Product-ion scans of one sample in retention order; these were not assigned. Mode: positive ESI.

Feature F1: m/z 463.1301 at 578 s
major (> 30 %)	123.0801, 125.0605, 149.0459, 191.0010, 207.0338, 223.0629, 225.0439, 265.0168, 266.9985, 281.0494, 299.0607, 355.0704
moderate (10–30 %)	98.0659, 113.0580, 123.0418, 157.0890, 208.0288, 209.0118, 226.0385, 227.0322, 371.1008, 461.2788

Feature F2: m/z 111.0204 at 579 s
major (> 30 %)	88.0045, 97.0096
moderate (10–30 %)	78.9983, 79.9970, 83.9964, 89.0033, 98.0041, 100.0129, 106.0150
minor (≤ 10 %)	83.8728, 84.9953, 91.0061, 93.0022, 98.9992, 101.0113, 107.0130, 109.0200

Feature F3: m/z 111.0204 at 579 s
major (> 30 %)	78.9984, 88.0046, 97.0092
moderate (10–30 %)	79.9966, 83.9966, 89.0018, 98.0016, 98.9976, 100.0139, 101.0132, 106.0151, 109.0218
minor (≤ 10 %)	84.9954, 91.0095, 93.0014, 96.9361, 98.9641, 107.0169

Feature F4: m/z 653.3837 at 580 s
major (> 30 %)	653.3871
moderate (10–30 %)	329.1555
minor (≤ 10 %)	95.0828, 97.0652, 107.0856, 115.0741, 123.0412, 155.0707, 165.0930, 177.0895, 179.1094, 181.0892, 223.0943, 245.0280, 251.1292, 313.1682, 323.1423, 330.1563, 337.1653, 345.1476, 397.1887, 651.3411

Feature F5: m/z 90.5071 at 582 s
major (> 30 %)	78.9993, 88.0051
moderate (10–30 %)	79.9979, 83.9999

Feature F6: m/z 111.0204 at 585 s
major (> 30 %)	88.0048, 97.0102
moderate (10–30 %)	78.9995, 83.9958, 98.0047, 100.0145, 106.0136
minor (≤ 10 %)	79.9956, 84.9949, 85.9394, 89.0027, 93.0046, 98.9614, 98.9963, 99.9469, 101.0121, 102.9574

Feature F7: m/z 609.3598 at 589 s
major (> 30 %)	609.3633
moderate (10–30 %)	97.0632
minor (≤ 10 %)	85.0638, 99.0430, 111.0812, 123.0790, 124.0851, 137.0957, 139.0804, 169.0043, 183.1370, 197.0820, 205.1008, 255.1221, 271.1220, 281.1377, 289.1792, 307.1184, 323.1480, 329.1560, 606.6864, 607.2992

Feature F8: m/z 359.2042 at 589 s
major (> 30 %)	83.0851, 95.0510, 95.0910, 97.0654, 99.0467, 101.0593, 103.0811, 111.0426, 113.0610, 121.1033, 123.0823, 125.0960, 131.0835, 147.0905, 153.0919, 157.0857, 187.1147, 205.0043, 209.0122, 283.1245, 314.1021, 357.1519

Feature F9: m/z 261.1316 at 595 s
major (> 30 %)	261.1328
moderate (10–30 %)	123.0833
minor (≤ 10 %)	93.0689, 109.0993, 113.0356, 121.0655, 139.1214, 147.0621, 159.0837, 175.0848, 180.9541, 183.1037, 192.9779, 193.1222, 208.9546, 215.0148, 224.1255, 229.8671, 230.8724, 237.9665, 243.0808, 256.0775

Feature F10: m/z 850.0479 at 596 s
major (> 30 %)	808.0001
moderate (10–30 %)	175.9883, 809.0058
minor (≤ 10 %)	97.0636, 99.0439, 123.0797, 137.0582, 181.0844, 191.0678, 227.9246, 228.9067, 239.0892, 245.9378, 317.9390, 319.9367, 329.1574, 455.2218, 543.9572, 583.9653, 675.9730, 810.0107, 850.0594

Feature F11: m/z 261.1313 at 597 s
major (> 30 %)	261.1324
moderate (10–30 %)	183.1013
minor (≤ 10 %)	79.0547, 95.0869, 97.0640, 129.0799, 161.0756, 161.0941, 162.9774, 174.8614, 181.1211, 182.9816, 190.0632, 223.1314, 259.1039

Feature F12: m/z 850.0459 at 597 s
major (> 30 %)	807.9980
moderate (10–30 %)	227.9257, 675.9757, 809.0029, 850.0517
minor (≤ 10 %)	83.0841, 96.0574, 97.0667, 121.0999, 123.0790, 164.9604, 183.0612, 228.9141, 236.9585, 248.9169, 451.9566, 477.2322, 533.2666, 544.9582, 635.9682, 695.9901, 807.9349

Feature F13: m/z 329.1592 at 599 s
major (> 30 %)	255.1186, 329.1562
moderate (10–30 %)	79.0540, 109.0639, 119.0818, 125.0568, 133.0854, 137.0573, 137.0956, 153.0904, 155.1180, 174.9968, 175.0239, 181.0873, 183.0628, 193.0818, 211.0952, 245.8858, 263.2015, 284.2567, 309.2202, 327.1821

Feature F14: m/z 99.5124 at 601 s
major (> 30 %)	97.0093, 98.0073
moderate (10–30 %)	79.0010, 79.9949, 80.0499, 84.9925, 88.0019
minor (≤ 10 %)	91.1204, 93.9981

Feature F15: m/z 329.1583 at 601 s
major (> 30 %)	123.0399, 125.0188, 137.0586, 138.0654, 255.1192, 327.1583, 329.1589
moderate (10–30 %)	80.0229, 98.9747, 139.0753, 153.0764, 155.0666, 179.1038, 193.0857, 195.0994, 197.0722, 211.1325, 223.0902, 227.0280, 233.9044, 253.1072, 309.1014

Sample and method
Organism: Eggerthella lenta
Acquired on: maXis
Preparation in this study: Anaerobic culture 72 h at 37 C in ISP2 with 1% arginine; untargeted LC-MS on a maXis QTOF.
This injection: setting: anaerobic, 37 C; strain: 1160AFAAUCSF; time: 72 h; method: maXis; medium: ISP2 with 1% arginine
Dataset: UCSF E lenta cultures of 30 isolates
Tags: culture
Repository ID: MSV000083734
